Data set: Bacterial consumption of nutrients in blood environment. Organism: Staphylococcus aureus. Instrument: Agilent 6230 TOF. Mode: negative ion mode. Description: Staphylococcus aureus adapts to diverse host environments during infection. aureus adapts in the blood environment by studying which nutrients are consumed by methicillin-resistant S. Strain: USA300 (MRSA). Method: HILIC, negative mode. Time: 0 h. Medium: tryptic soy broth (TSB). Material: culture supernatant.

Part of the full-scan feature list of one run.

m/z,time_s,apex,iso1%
565.188,117,2.7e4,-
647.064,117,2.0e4,-
602.196,117,1.9e4,-
889.070,117,1.7e4,27
672.147,117,1.6e4,-
1056.963,117,1.5e4,-
252.952,117,1.1e4,-
557.139,117,1.1e4,-
463.087,117,1.0e4,-
473.096,117,9.1e3,-
656.212,117,8.9e3,-
514.115,117,7.5e3,-
644.169,117,7.2e3,-
791.092,117,6.6e3,-
671.135,118,5.2e4,-
517.132,118,2.5e4,32
423.159,118,2.4e4,26
497.161,118,2.2e4,32
567.147,118,2.1e4,-
454.111,118,1.9e4,-
1158.987,118,1.5e4,-
254.912,118,1.4e4,-
295.026,118,1.4e4,-
683.284,118,1.4e4,46
437.049,118,1.2e4,-
268.989,118,9.6e3,-
137.968,118,9.1e3,-
543.139,118,7.6e3,-
196.053,118,7.1e3,-
365.048,118,6.3e3,-
1125.340,119,4.1e4,55
987.046,119,2.5e4,30
445.156,119,1.4e4,-
1027.362,119,1.3e4,51
323.061,119,8.9e3,-
272.923,119,8.8e3,-
282.962,119,7.4e3,-
528.177,119,6.2e3,-
1005.381,120,5.2e4,53
1017.971,120,2.6e4,-
334.879,120,1.4e4,-
352.889,120,1.4e4,-
251.043,120,9.5e3,-
135.028,120,7.2e3,-
747.129,121,3.3e4,27
395.128,121,1.6e4,-
329.010,121,1.4e4,-
891.385,121,1.2e4,50
669.270,121,1.1e4,43
624.208,121,9.0e3,-
350.930,121,6.5e3,-
368.086,122,9.2e3,-
308.939,122,6.6e3,-
527.173,123,2.3e4,-
965.063,123,2.2e4,-
1085.024,123,1.9e4,30
431.140,123,9.4e3,-
1183.002,123,6.6e3,-
466.062,124,1.4e4,25
469.099,124,1.3e4,-
725.240,124,1.2e4,45
749.299,124,8.1e3,-
443.090,124,7.5e3,-
530.979,125,2.4e4,15
628.956,127,4.2e4,14
453.137,127,3.4e4,-
606.974,127,1.1e4,-
726.932,127,8.6e3,-
582.183,128,2.0e4,-
777.243,128,1.1e4,37
846.893,128,7.9e3,-
442.086,129,3.7e4,-
250.969,129,6.3e3,-
489.184,130,1.8e4,22
566.221,130,1.1e4,33
586.853,131,2.3e4,-
521.106,131,7.3e3,-
518.981,132,1.5e4,19
571.129,133,1.4e4,-
635.177,133,8.8e3,-
632.791,133,7.1e3,-
483.147,134,1.7e4,-
638.940,134,1.4e4,19
648.061,134,1.2e4,-
467.153,135,3.3e4,-
608.835,135,2.5e4,-
768.018,135,2.2e4,-
670.041,135,1.5e4,-
550.083,136,4.9e4,-
233.946,136,3.7e4,-
513.157,136,2.0e4,-
565.131,136,1.9e4,24
634.185,136,1.3e4,-
887.977,136,7.0e3,-
908.149,137,2.8e4,35
810.171,137,1.8e4,31
788.192,137,1.6e4,30
1006.126,137,1.5e4,36
354.124,137,1.0e4,-
1126.082,137,9.2e3,-
514.827,137,8.9e3,-
143.977,137,8.6e3,-
596.191,137,7.3e3,-
159.964,138,1.7e4,-
226.863,138,1.1e4,-
494.258,138,8.7e3,36
224.865,139,5.5e4,-
839.092,139,8.4e3,40
432.856,139,6.6e3,-
335.961,140,2.3e4,-
496.073,140,1.1e4,-
621.157,141,3.9e4,-
929.040,141,9.1e3,-
809.081,142,4.1e4,25
1115.948,142,1.4e4,-
711.105,143,2.4e4,-
907.059,143,1.7e4,-
624.192,143,1.6e4,34
395.191,143,1.4e4,31
1027.016,143,1.3e4,29
689.126,143,1.3e4,-
398.095,143,1.3e4,21
537.101,143,1.1e4,-
1124.996,143,9.0e3,-
741.117,143,7.8e3,-
1015.378,144,8.7e3,-
971.168,146,1.8e4,-
608.194,146,1.6e4,36
1135.337,146,1.5e4,51
851.211,146,6.6e3,-
1037.363,148,9.7e3,50
1069.145,148,6.4e3,47
482.057,149,2.8e4,-
717.803,149,1.9e4,15
686.331,149,8.3e3,-
972.173,149,6.7e3,-
668.815,150,2.7e4,-
873.192,150,1.9e4,38
551.119,150,1.6e4,-
965.171,150,9.1e3,-
384.080,151,5.3e4,16
826.771,151,2.2e4,-
468.043,151,1.1e4,-
867.196,151,1.0e4,33
766.791,151,8.1e3,-
1091.127,151,7.8e3,-
723.080,151,6.8e3,-
649.259,152,5.0e4,34
453.137,152,4.0e4,21
747.236,152,2.8e4,37
619.826,152,1.9e4,-
543.135,152,1.8e4,-
777.782,152,1.4e4,-
603.121,152,9.3e3,-
873.903,152,7.8e3,-
523.178,153,4.1e4,-
510.159,153,2.5e4,-
512.072,153,2.2e4,-
583.198,153,2.0e4,-
672.178,153,9.9e3,-
492.078,153,7.9e3,-
655.247,154,3.6e4,33
394.100,154,1.5e4,-
651.097,154,1.2e4,-
551.281,154,1.1e4,30
519.158,155,5.3e4,-
179.054,155,4.6e4,10
750.775,155,3.5e4,-
652.223,155,3.0e4,44
848.752,155,2.8e4,-
679.805,155,1.8e4,-
62.964,155,1.7e4,-
655.967,155,1.6e4,-
946.729,155,1.1e4,-
414.882,155,1.1e4,-
719.257,155,1.0e4,48
294.050,155,8.9e3,-
570.837,155,8.7e3,-
581.829,155,8.4e3,-
775.925,155,8.1e3,-
739.786,155,7.9e3,-
837.761,155,7.7e3,-
286.102,155,6.4e3,-
524.178,156,1.8e4,-
316.113,156,9.8e3,-
495.101,156,8.5e3,-
788.773,156,7.7e3,-
632.816,156,7.4e3,-
216.927,157,3.1e4,-
434.863,157,3.0e4,-
323.029,157,3.0e4,14
652.798,157,2.8e4,-
553.120,157,2.2e4,-
816.343,157,1.6e4,47
554.822,157,1.6e4,-
576.180,157,1.5e4,-
1071.420,157,6.8e3,-
784.293,157,6.5e3,-
242.075,158,4.9e4,-
546.205,158,4.1e4,24
